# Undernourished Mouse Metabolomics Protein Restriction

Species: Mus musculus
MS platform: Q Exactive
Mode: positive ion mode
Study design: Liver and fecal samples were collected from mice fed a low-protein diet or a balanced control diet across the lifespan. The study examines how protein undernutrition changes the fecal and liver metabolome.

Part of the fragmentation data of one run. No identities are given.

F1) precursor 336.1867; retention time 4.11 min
mz_values <- c(86.0978, 91.0556, 93.0714, 105.0716, 107.0506, 121.0670, 126.0240, 131.0511, 133.0667, 145.0669, 147.0824, 171.0831, 199.0985, 236.0868, 237.0940, 239.1101, 265.1260, 283.1369)
intensity_values <- c(5, 7, 4, 15, 13, 5, 4, 11, 77, 26, 7, 17, 4, 5, 6, 4, 100, 7)

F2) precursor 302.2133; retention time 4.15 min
mz_values <- c(69.0709, 75.0564, 86.0977, 90.8804, 98.0617, 132.1040, 143.1200, 171.1153, 189.1268, 228.1242, 256.1198, 256.1955)
intensity_values <- c(3, 9, 100, 2, 2, 11, 62, 27, 4, 5, 12, 2)

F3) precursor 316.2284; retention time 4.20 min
mz_values <- c(69.0708, 85.0299, 86.0977, 132.1038, 157.1359, 185.1312, 245.1890)
intensity_values <- c(1, 1, 100, 6, 49, 32, 4)

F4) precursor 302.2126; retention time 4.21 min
mz_values <- c(83.0502, 86.0976, 91.0557, 105.0709, 111.0458, 119.0875, 132.1038, 143.1200, 147.0825, 147.1204, 171.1150, 245.1888, 256.1203)
intensity_values <- c(1, 100, 1, 1, 1, 1, 13, 71, 2, 1, 27, 1, 2)

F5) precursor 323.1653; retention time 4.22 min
mz_values <- c(67.0554, 71.0500, 79.0554, 81.0710, 83.0501, 93.0711, 95.0871, 96.0822, 107.0866, 119.0873, 124.0775, 136.0778, 149.1348, 164.0730, 180.1129, 182.0839, 195.1409, 213.1511)
intensity_values <- c(2, 3, 4, 7, 3, 4, 3, 6, 3, 3, 28, 51, 2, 100, 2, 84, 6, 5)

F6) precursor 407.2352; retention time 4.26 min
mz_values <- c(83.0616, 84.0457, 86.0977, 101.0726, 120.0827, 129.0681, 132.1040, 141.0681, 166.0888, 169.1361, 196.1479, 197.1314, 214.1579, 224.1427, 242.1537, 320.8108, 387.1353, 389.2245)
intensity_values <- c(60, 45, 70, 8, 100, 14, 14, 6, 66, 10, 39, 22, 18, 13, 22, 6, 6, 34)

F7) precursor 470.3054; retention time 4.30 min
mz_values <- c(70.0663, 84.0060, 86.0977, 93.0713, 107.0506, 143.1202, 169.0995, 171.1152, 197.1299, 229.1581, 242.1539, 300.1974, 439.2871)
intensity_values <- c(100, 2, 21, 2, 2, 27, 3, 10, 2, 74, 4, 9, 2)

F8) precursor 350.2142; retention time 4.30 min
mz_values <- c(81.0711, 86.0978, 93.0713, 99.0455, 120.0827, 135.0824, 139.0779, 153.0933, 157.1359, 163.0786, 166.0886, 181.0891, 185.1314, 191.1207, 199.0994, 219.1164, 279.1761, 315.1498)
intensity_values <- c(4, 42, 7, 3, 100, 14, 4, 7, 14, 3, 4, 14, 8, 32, 17, 14, 3, 4)

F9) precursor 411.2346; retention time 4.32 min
mz_values <- c(79.0553, 107.0507, 108.0823, 120.0825, 121.0903, 123.0696, 138.0934, 150.0933, 162.0936, 168.1044, 180.1045, 214.1259, 274.1475, 305.1903, 411.2331)
intensity_values <- c(2, 31, 16, 6, 2, 2, 61, 2, 4, 18, 100, 4, 45, 7, 5)

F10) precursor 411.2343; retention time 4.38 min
mz_values <- c(79.0554, 107.0507, 108.0824, 120.0824, 121.0906, 123.0699, 138.0934, 150.0941, 162.0937, 168.1045, 180.1046, 214.1256, 274.1476, 305.1903, 411.2333)
intensity_values <- c(1, 19, 8, 5, 2, 1, 33, 1, 3, 9, 100, 2, 25, 8, 5)

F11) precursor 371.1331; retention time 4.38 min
mz_values <- c(106.0667, 107.0747, 120.0827, 148.0779, 166.0887, 200.0405, 228.0358, 273.1637, 291.1743)
intensity_values <- c(9, 2, 1, 24, 100, 2, 2, 4, 15)

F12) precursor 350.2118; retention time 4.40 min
mz_values <- c(81.0710, 86.0976, 93.0712, 95.0869, 99.0458, 105.0706, 105.9077, 107.0510, 120.0826, 123.0824, 123.1185, 157.1359, 166.0883, 185.1308, 191.1212, 279.1722, 280.2447, 281.3537)
intensity_values <- c(4, 100, 4, 3, 4, 3, 3, 4, 52, 3, 4, 58, 16, 29, 8, 3, 3, 3)

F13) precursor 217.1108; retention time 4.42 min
mz_values <- c(55.0554, 63.0857, 83.0504, 85.0663, 89.0610, 99.0455, 101.0611, 111.0457, 127.0773, 129.0566, 155.0726, 173.0834, 193.8484, 199.0999, 217.1101)
intensity_values <- c(28, 4, 48, 5, 15, 6, 20, 92, 8, 15, 100, 80, 4, 7, 77)

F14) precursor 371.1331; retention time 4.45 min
mz_values <- c(106.0668, 107.0747, 120.0825, 148.0778, 166.0887, 168.1045, 228.0363, 273.1642, 291.1746)
intensity_values <- c(8, 1, 3, 25, 100, 1, 2, 4, 14)

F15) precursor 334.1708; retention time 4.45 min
mz_values <- c(79.0554, 97.0660, 105.0714, 107.0507, 119.0877, 133.0667, 145.0670, 159.0831, 161.0620, 175.0780, 179.0730, 187.0781, 205.0891, 221.0997, 239.1105, 263.1100, 281.1211, 299.1331)
intensity_values <- c(4, 3, 7, 69, 3, 67, 38, 5, 14, 3, 8, 26, 17, 3, 5, 12, 100, 3)

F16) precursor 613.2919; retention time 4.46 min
mz_values <- c(70.0663, 81.0712, 86.0978, 93.0714, 105.0714, 107.0870, 126.0237, 185.1338, 199.1509, 208.0669, 209.1356, 227.1461, 319.2466, 337.2567, 462.2739, 480.2831, 498.2936, 516.3063)
intensity_values <- c(27, 13, 10, 10, 11, 10, 55, 11, 12, 12, 24, 16, 18, 31, 100, 59, 38, 16)

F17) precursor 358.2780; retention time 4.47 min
mz_values <- c(69.0710, 81.0711, 86.0977, 121.1031, 137.0620, 145.1038, 147.1189, 199.1835, 227.1786, 241.1991, 245.1903, 269.1938, 287.2054)
intensity_values <- c(4, 2, 100, 1, 4, 1, 1, 29, 20, 2, 6, 4, 2)

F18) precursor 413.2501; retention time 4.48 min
mz_values <- c(55.0554, 83.0868, 107.0508, 113.0251, 122.0983, 126.0932, 153.0206, 164.1098, 165.0207, 180.1051, 181.1088, 182.1204, 247.1836, 277.0385, 288.1633, 289.1956, 307.2061, 413.2488)
intensity_values <- c(4, 9, 22, 4, 85, 7, 5, 15, 3, 6, 5, 100, 17, 10, 5, 3, 77, 6)

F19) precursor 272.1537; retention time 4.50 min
mz_values <- c(81.0712, 96.0233, 109.0667, 111.0457, 121.1027, 123.1191, 127.0770, 139.1140, 167.1089, 171.0995, 173.0987, 209.1208, 212.1104, 213.1160, 237.1151, 255.1267)
intensity_values <- c(8, 5, 8, 100, 12, 8, 6, 8, 46, 5, 11, 16, 8, 7, 8, 40)

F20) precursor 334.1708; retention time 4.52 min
mz_values <- c(67.0550, 79.0553, 93.0712, 97.0663, 105.0715, 107.0507, 133.0667, 145.0671, 145.1026, 159.0830, 161.0623, 179.0732, 187.0776, 205.0888, 239.1110, 263.1104, 281.1210, 281.1499)
intensity_values <- c(4, 6, 4, 6, 9, 52, 70, 35, 4, 4, 13, 10, 20, 15, 7, 14, 100, 6)

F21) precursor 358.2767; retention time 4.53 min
mz_values <- c(69.0709, 81.0712, 86.0976, 91.0555, 105.0714, 126.0243, 131.0877, 137.0616, 147.0832, 199.1834, 215.1455, 215.9895, 227.1785, 233.1212, 233.1568, 245.1889, 287.0404, 319.7553)
intensity_values <- c(4, 2, 100, 1, 2, 1, 3, 5, 3, 30, 2, 1, 21, 1, 2, 6, 1, 1)

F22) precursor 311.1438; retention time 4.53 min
mz_values <- c(79.0552, 93.0713, 107.0508, 130.0672, 144.0826, 146.0623, 158.0619, 170.0624, 188.0737, 200.0735, 205.1009, 206.1000, 216.0843, 222.0933, 234.0948, 248.1107, 294.1168, 311.1453)
intensity_values <- c(3, 3, 40, 100, 4, 6, 5, 6, 7, 4, 3, 10, 5, 3, 21, 4, 60, 5)

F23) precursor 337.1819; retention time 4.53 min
mz_values <- c(55.0554, 67.0552, 69.0709, 72.0818, 81.0711, 84.0815, 93.0714, 95.0503, 96.0824, 107.0507, 115.0772, 124.0779, 136.0778, 164.0730, 175.0843, 182.0839, 213.0693, 231.1741)
intensity_values <- c(4, 2, 2, 29, 3, 2, 2, 2, 2, 9, 2, 15, 50, 100, 2, 84, 2, 14)

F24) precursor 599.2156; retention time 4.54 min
mz_values <- c(55.0189, 70.0660, 107.0507, 123.1497, 138.0934, 202.1428, 272.1322, 286.1121, 296.0636, 356.0846, 368.0851, 462.1281, 599.2093)
intensity_values <- c(3, 8, 43, 5, 100, 5, 47, 6, 9, 11, 44, 38, 11)

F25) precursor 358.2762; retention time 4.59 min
mz_values <- c(67.0551, 81.0711, 86.0977, 91.0557, 93.0713, 105.0715, 126.0237, 128.1205, 131.0871, 132.1033, 137.0619, 145.1032, 159.0824, 199.1832, 227.1784, 245.1892, 349.3341, 358.2721)
intensity_values <- c(2, 2, 100, 1, 2, 1, 2, 1, 4, 1, 2, 2, 2, 31, 21, 6, 1, 2)

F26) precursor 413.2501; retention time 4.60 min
mz_values <- c(55.0553, 72.0819, 83.0867, 97.0298, 107.0508, 108.0823, 120.0822, 122.0983, 125.0254, 126.0933, 164.1097, 165.0207, 180.1048, 182.1204, 247.1838, 289.1969, 307.2062, 413.2487)
intensity_values <- c(4, 3, 7, 4, 28, 3, 8, 81, 6, 5, 12, 3, 4, 100, 21, 6, 76, 21)

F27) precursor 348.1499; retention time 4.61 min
mz_values <- c(79.0553, 81.0712, 91.0556, 93.0712, 107.0508, 136.0645, 179.0881, 207.0835, 210.0699, 221.0999, 225.0942, 242.1062, 249.0944, 267.1052, 277.0896, 285.1154, 295.1007, 313.1113)
intensity_values <- c(3, 4, 2, 3, 8, 8, 3, 7, 4, 12, 12, 4, 21, 36, 7, 3, 100, 15)

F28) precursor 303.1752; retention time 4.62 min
mz_values <- c(79.0554, 81.0711, 93.0714, 96.0822, 105.0714, 110.0979, 120.0826, 121.0904, 124.0776, 134.0988, 136.1141, 137.0620, 138.0935, 162.0939, 180.1046, 229.1367, 243.1526, 303.1746)
intensity_values <- c(3, 2, 2, 5, 1, 2, 9, 7, 33, 2, 3, 2, 8, 2, 100, 1, 5, 12)

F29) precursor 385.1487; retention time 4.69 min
mz_values <- c(81.0711, 96.0821, 107.0504, 110.0983, 120.0825, 121.0901, 124.0776, 134.0986, 136.1137, 138.0934, 162.0935, 179.0971, 180.1045, 243.1520, 260.0616, 303.1747)
intensity_values <- c(1, 3, 1, 1, 5, 3, 27, 2, 2, 8, 3, 1, 100, 1, 2, 38)

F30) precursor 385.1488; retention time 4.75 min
mz_values <- c(79.0554, 81.0709, 96.0822, 107.0506, 110.0982, 120.0826, 121.0905, 124.0775, 134.0983, 138.0936, 162.0935, 164.0731, 180.1046, 182.0832, 193.1449, 243.1520, 260.0645, 303.1747)
intensity_values <- c(1, 2, 2, 2, 2, 7, 4, 27, 2, 7, 3, 1, 100, 1, 1, 2, 1, 38)
